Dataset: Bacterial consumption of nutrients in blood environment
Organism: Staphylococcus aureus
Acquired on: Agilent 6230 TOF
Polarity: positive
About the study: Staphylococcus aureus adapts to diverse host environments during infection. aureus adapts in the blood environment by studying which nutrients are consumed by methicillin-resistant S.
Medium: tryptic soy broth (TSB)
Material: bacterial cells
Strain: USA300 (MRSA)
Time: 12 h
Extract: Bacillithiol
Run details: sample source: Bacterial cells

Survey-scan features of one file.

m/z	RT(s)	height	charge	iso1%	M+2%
151.125	169	9.0e3	-	-	-
144.055	169	6.3e3	-	-	-
305.248	170	5.4e3	-	-	-
479.197	171	1.7e4	-	-	-
529.221	171	9.9e3	-	-	-
319.246	171	6.2e3	-	-	-
408.313	171	5.6e3	-	-	-
677.339	171	5.5e3	-	-	-
346.062	172	1.6e4	-	-	-
323.143	172	1.5e4	-	-	-
182.130	172	1.2e4	-	-	-
391.295	172	6.2e3	-	-	-
483.259	173	6.3e3	-	-	-
382.144	174	1.7e4	-	-	-
259.191	175	5.7e3	-	-	-
245.117	176	4.9e4	-	-	-
257.170	176	9.0e3	-	-	-
1133.446	176	8.7e3	1	69	-
167.098	176	7.3e3	-	-	-
431.245	176	6.8e3	-	-	-
454.220	176	6.5e3	-	-	-
488.359	176	5.5e3	-	-	-
372.198	177	2.0e4	-	-	-
306.088	177	1.9e4	-	-	-
465.261	177	8.1e3	-	-	-
359.999	177	7.1e3	-	-	-
565.548	178	1.4e4	1	41	-
347.114	178	1.1e4	-	-	-
151.128	178	8.3e3	-	-	-
364.135	178	8.2e3	-	-	-
839.352	179	6.2e3	-	-	-
293.186	179	6.1e3	-	-	-
432.286	179	5.5e3	-	-	-
98.060	180	2.2e4	-	-	-
507.222	181	1.9e4	-	-	-
399.247	181	1.7e4	-	-	-
135.119	181	1.2e4	-	-	-
969.423	181	1.1e4	-	-	-
483.268	181	9.8e3	-	-	-
451.310	181	9.5e3	-	-	-
447.103	181	9.3e3	-	-	-
679.444	181	8.6e3	-	-	-
486.279	181	7.6e3	-	-	-
479.286	181	7.6e3	-	-	-
397.221	181	7.3e3	-	-	-
371.227	181	7.0e3	-	-	-
295.210	181	6.7e3	-	-	-
437.296	181	6.5e3	-	-	-
524.383	181	6.0e3	-	-	-
407.340	181	5.6e3	-	-	-
356.294	181	5.5e3	-	-	-
451.219	181	5.5e3	-	-	-
471.190	182	4.7e4	1	35	-
506.205	182	3.7e4	-	-	-
845.565	182	3.6e4	1	51	-
182.112	182	3.4e4	-	-	-
295.145	182	3.4e4	-	-	-
837.346	182	3.1e4	-	-	-
169.097	182	2.0e4	-	-	-
273.169	182	1.5e4	-	-	-
344.232	182	1.4e4	-	-	-
831.551	182	1.4e4	1	56	-
589.283	182	1.3e4	-	-	-
400.317	182	1.2e4	-	-	-
116.066	182	1.1e4	-	-	-
166.096	182	1.1e4	-	-	-
167.094	182	8.4e3	-	-	-
280.145	182	8.2e3	-	-	-
403.212	182	7.4e3	-	-	-
178.132	182	6.6e3	-	-	-
324.200	182	6.4e3	-	-	-
588.553	182	6.1e3	-	-	-
765.482	182	6.1e3	-	-	-
361.234	182	5.6e3	-	-	-
297.065	183	4.4e4	1	17	20
537.539	183	4.2e4	1	37	-
785.504	183	3.7e4	1	62	19
581.354	183	3.6e4	1	39	-
565.560	183	1.9e4	-	-	-
410.200	183	1.5e4	-	-	-
362.248	183	1.4e4	-	-	-
411.189	183	1.4e4	-	-	-
859.581	183	1.3e4	1	52	-
426.217	183	1.1e4	-	-	-
385.352	183	1.1e4	-	-	-
381.223	183	9.5e3	-	-	-
334.218	183	8.6e3	-	-	-
361.164	183	7.9e3	-	-	-
402.189	183	7.8e3	-	-	-
538.377	183	7.2e3	-	-	-
369.106	183	6.8e3	-	-	-
527.856	183	6.6e3	-	-	-
407.174	183	6.4e3	-	-	-
358.217	183	6.3e3	-	-	-
879.283	183	6.3e3	-	-	-
651.411	183	6.2e3	-	-	-
508.237	183	6.1e3	-	-	-
597.330	183	5.8e3	-	-	-
247.103	183	5.7e3	-	-	-
718.474	183	5.6e3	-	-	-
